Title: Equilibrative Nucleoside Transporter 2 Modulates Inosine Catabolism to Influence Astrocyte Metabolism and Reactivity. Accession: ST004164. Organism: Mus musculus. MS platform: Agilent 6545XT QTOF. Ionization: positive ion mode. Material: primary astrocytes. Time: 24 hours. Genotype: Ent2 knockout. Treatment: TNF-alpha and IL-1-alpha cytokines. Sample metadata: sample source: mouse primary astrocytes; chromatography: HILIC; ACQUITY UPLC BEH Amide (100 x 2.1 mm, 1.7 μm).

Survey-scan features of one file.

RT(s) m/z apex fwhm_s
322 129.139 1.3e4 6
322 146.165 7.3e3 6
323 203.150 5.8e3 4
329 428.037 4.8e4 3
329 136.062 3.6e3 4
332 112.051 5.7e3 4
333 142.027 5.9e3 3
333 258.110 2.2e3 9
333 283.045 2.1e3 3
333 164.008 1.9e3 5
337 340.080 6.3e3 2
342 728.168 1.5e4 2
343 263.052 6.3e3 13
343 286.087 6.1e3 13
344 98.985 4.6e4 6
344 80.974 8.1e3 6
344 71.073 3.9e3 6
344 184.967 2.6e3 9
344 184.075 3.7e6 7
344 86.097 3.0e5 6
344 125.000 2.6e5 6
344 166.063 3.6e4 6
344 104.107 2.6e4 6
344 62.964 2.7e3 7
345 367.141 3.2e5 4
345 427.106 1.8e4 4
345 206.056 1.8e4 7
345 222.029 1.4e4 7
345 389.121 2.6e3 4
345 146.981 2.7e3 8
345 405.095 1.8e3 4
346 264.050 2.4e3 13
346 262.051 1.2e5 12
346 205.154 2.4e3 11
348 340.028 1.7e3 12
349 98.096 2.1e3 8
350 158.165 2.0e3 10
352 338.076 3.2e3 4
353 508.004 5.9e4 5
354 529.983 6.5e3 7
